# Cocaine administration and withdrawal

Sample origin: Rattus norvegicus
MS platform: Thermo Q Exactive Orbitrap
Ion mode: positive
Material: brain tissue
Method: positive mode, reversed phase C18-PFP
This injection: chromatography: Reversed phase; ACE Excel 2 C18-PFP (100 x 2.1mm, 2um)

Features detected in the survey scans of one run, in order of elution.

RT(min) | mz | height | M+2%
3.18 | 94.3 | 3.4e4 | -
3.18 | 503.2 | 3.4e4 | -
3.18 | 525.5 | 3.3e4 | -
3.18 | 640.7 | 2.9e4 | -
3.18 | 874.7 | 2.9e4 | -
3.18 | 915.8 | 2.9e4 | -
3.18 | 914.9 | 2.8e4 | -
3.18 | 815.8 | 1.1e5 | -
3.18 | 232.1 | 4.6e4 | -
3.18 | 915.4 | 4.2e4 | -
3.18 | 992.0 | 3.7e4 | -
3.18 | 734.7 | 3.5e4 | -
3.18 | 882.2 | 3.2e4 | -
3.18 | 377.9 | 3.1e4 | -
3.18 | 881.2 | 3.0e4 | -
3.18 | 829.2 | 2.8e4 | -
3.18 | 612.3 | 2.8e4 | -
3.18 | 712.8 | 2.7e4 | -
3.18 | 621.2 | 2.7e4 | -
3.19 | 785.4 | 1.1e5 | -
3.19 | 174.1 | 1.0e5 | -
3.19 | 901.4 | 8.1e4 | -
3.19 | 815.6 | 7.4e4 | -
3.19 | 583.3 | 6.7e4 | -
3.19 | 191.1 | 3.9e4 | -
3.19 | 780.5 | 3.7e4 | -
3.19 | 362.2 | 3.6e4 | -
3.19 | 250.2 | 3.3e4 | -
3.19 | 876.1 | 3.1e4 | -
3.19 | 361.1 | 3.1e4 | -
3.19 | 279.2 | 2.9e4 | -
3.19 | 709.7 | 2.9e4 | -
3.19 | 790.5 | 2.7e4 | -
3.20 | 698.0 | 7.3e4 | -
3.20 | 809.4 | 5.5e4 | -
3.20 | 770.6 | 5.3e4 | -
3.20 | 757.5 | 3.9e4 | -
3.20 | 940.3 | 3.8e4 | -
3.20 | 209.0 | 3.7e4 | -
3.20 | 897.5 | 3.6e4 | -
3.20 | 678.4 | 3.2e4 | -
3.20 | 313.2 | 3.1e4 | -
3.20 | 776.3 | 3.1e4 | -
3.20 | 934.9 | 3.0e4 | -
3.20 | 705.9 | 4.8e4 | -
3.20 | 723.5 | 4.5e4 | -
3.20 | 672.5 | 4.4e4 | -
3.20 | 775.6 | 3.7e4 | -
3.20 | 732.0 | 3.7e4 | -
3.20 | 729.8 | 3.3e4 | -
3.20 | 143.2 | 3.1e4 | -
3.20 | 923.3 | 2.8e4 | -
3.20 | 914.5 | 2.7e4 | -
3.20 | 907.6 | 2.6e4 | -
3.21 | 729.6 | 6.3e4 | -
3.21 | 911.4 | 4.9e4 | -
3.21 | 495.2 | 4.7e4 | -
3.21 | 758.5 | 4.6e4 | -
3.21 | 924.1 | 4.4e4 | -
3.21 | 905.9 | 4.1e4 | -
3.21 | 496.2 | 4.1e4 | -
3.21 | 809.9 | 3.9e4 | -
3.21 | 714.1 | 3.6e4 | -
3.21 | 725.4 | 3.5e4 | -
3.21 | 904.8 | 3.3e4 | -
3.21 | 939.0 | 3.1e4 | -
3.21 | 711.0 | 2.7e4 | -
3.22 | 714.4 | 6.1e4 | -
3.22 | 632.9 | 5.3e4 | -
3.22 | 604.4 | 4.3e4 | -
3.22 | 315.2 | 6.2e4 | -
3.22 | 222.3 | 5.3e4 | -
3.22 | 633.6 | 4.5e4 | -
3.22 | 316.2 | 3.5e4 | -
3.22 | 948.3 | 3.4e4 | -
3.22 | 664.9 | 3.0e4 | -
3.22 | 811.7 | 2.9e4 | -
3.22 | 998.0 | 2.8e4 | -
3.22 | 728.0 | 2.7e4 | -
3.22 | 819.4 | 2.7e4 | -
3.23 | 892.5 | 1.0e5 | -
3.23 | 791.1 | 5.4e4 | -
3.23 | 746.1 | 4.6e4 | -
3.23 | 750.2 | 4.4e4 | -
3.23 | 727.5 | 3.9e4 | -
3.23 | 762.4 | 3.8e4 | -
3.23 | 964.2 | 3.0e4 | -
3.23 | 664.3 | 2.9e4 | -
3.23 | 749.0 | 2.7e4 | -
3.23 | 760.7 | 2.6e4 | -
3.23 | 724.0 | 2.6e4 | -
3.24 | 902.8 | 6.4e4 | -
3.24 | 860.4 | 6.4e4 | -
3.24 | 688.8 | 6.0e4 | -
3.24 | 889.6 | 5.6e4 | -
3.24 | 746.4 | 4.8e4 | -
3.24 | 835.1 | 4.2e4 | -
3.24 | 841.1 | 4.0e4 | -
3.24 | 748.0 | 3.2e4 | -
3.24 | 550.3 | 3.0e4 | -
3.24 | 811.0 | 2.8e4 | -
3.25 | 860.8 | 9.7e4 | -
3.25 | 194.1 | 6.8e4 | -
3.25 | 888.9 | 6.6e4 | -
3.25 | 666.6 | 5.2e4 | -
3.25 | 638.4 | 4.9e4 | -
3.25 | 177.0 | 3.7e4 | -
3.25 | 328.2 | 3.5e4 | -
3.25 | 853.3 | 2.6e4 | -
3.25 | 731.0 | 4.9e4 | -
3.25 | 299.1 | 4.1e4 | -
3.25 | 683.2 | 2.8e4 | -
3.26 | 888.5 | 8.1e4 | -
3.26 | 731.5 | 4.8e4 | -
3.26 | 866.4 | 3.6e4 | -
3.26 | 901.0 | 3.4e4 | -
3.26 | 759.7 | 3.0e4 | -
3.26 | 879.8 | 2.8e4 | -
3.27 | 248.0 | 1.1e5 | -
3.27 | 212.9 | 6.0e4 | -
3.27 | 744.1 | 8.1e4 | -
3.27 | 798.4 | 7.4e4 | -
3.27 | 638.7 | 5.0e4 | -
3.27 | 100.2 | 3.2e4 | -
3.27 | 247.2 | 2.8e4 | -
3.28 | 463.4 | 4.4e4 | -
3.28 | 462.4 | 3.9e4 | -
3.28 | 761.8 | 3.3e4 | -
3.29 | 798.0 | 8.0e4 | -
3.29 | 262.1 | 3.5e4 | -
3.29 | 831.9 | 3.4e4 | -
3.29 | 141.2 | 3.1e4 | -
3.29 | 847.2 | 2.7e4 | -
3.29 | 173.0 | 5.7e4 | -
3.29 | 913.7 | 5.0e4 | 25
3.29 | 768.8 | 4.9e4 | -
3.29 | 769.6 | 3.9e4 | -
3.30 | 95.2 | 9.4e4 | -
3.30 | 301.0 | 4.8e4 | -
3.30 | 918.1 | 3.5e4 | -
3.31 | 214.0 | 9.0e4 | -
3.31 | 794.5 | 8.4e4 | 19
3.31 | 845.9 | 8.1e4 | -
3.31 | 635.9 | 4.8e4 | -
3.31 | 677.6 | 4.7e4 | -
3.32 | 702.6 | 7.1e4 | -
3.32 | 813.4 | 3.4e4 | -
3.32 | 197.0 | 9.7e4 | -
3.32 | 924.5 | 7.1e4 | -
3.32 | 813.9 | 5.3e4 | -
3.32 | 280.2 | 3.7e4 | -
3.32 | 682.4 | 3.0e4 | -
3.32 | 128.2 | 2.8e4 | -
3.33 | 897.2 | 6.0e4 | -
3.33 | 645.4 | 5.5e4 | -
3.33 | 707.3 | 5.3e4 | -
3.33 | 677.2 | 4.3e4 | -
3.33 | 175.0 | 4.1e4 | -
3.33 | 350.1 | 3.8e4 | -
3.33 | 967.7 | 3.2e4 | -
3.33 | 594.3 | 3.0e4 | -
3.34 | 839.2 | 1.1e5 | -
3.34 | 896.2 | 6.2e4 | -
3.34 | 948.5 | 5.3e4 | -
3.34 | 788.7 | 4.2e4 | -
3.34 | 841.0 | 3.6e4 | -
3.34 | 859.7 | 5.6e4 | -
3.34 | 874.4 | 3.9e4 | -
3.34 | 474.7 | 2.9e4 | -
3.35 | 760.6 | 9.4e4 | -
3.36 | 807.4 | 3.6e4 | -
3.36 | 777.9 | 3.5e4 | -
3.36 | 790.8 | 3.3e4 | -
3.36 | 895.1 | 2.7e4 | -
3.36 | 756.7 | 2.7e4 | -
3.37 | 313.2 | 1.1e5 | -
3.37 | 292.2 | 4.3e4 | -
3.37 | 791.2 | 3.9e4 | -
3.37 | 316.0 | 3.6e4 | -
3.37 | 613.5 | 3.0e4 | -
3.37 | 971.8 | 2.7e4 | -
3.37 | 184.2 | 1.1e5 | -
3.37 | 974.4 | 3.1e4 | -
3.37 | 739.6 | 3.0e4 | -
3.37 | 996.8 | 3.0e4 | -
3.37 | 296.2 | 2.8e4 | -
3.38 | 244.1 | 3.3e4 | -
3.38 | 847.3 | 2.7e4 | -
3.39 | 882.1 | 4.9e4 | -
3.39 | 124.2 | 3.2e4 | -
3.40 | 263.9 | 8.4e4 | -
3.40 | 881.5 | 3.8e4 | -
3.40 | 876.8 | 3.6e4 | -
3.40 | 355.3 | 2.6e4 | -
3.40 | 221.0 | 5.6e4 | -
3.40 | 917.9 | 4.5e4 | -
3.40 | 372.3 | 4.4e4 | -
3.40 | 953.6 | 3.1e4 | -
3.40 | 955.1 | 3.0e4 | -
3.40 | 263.3 | 2.9e4 | -
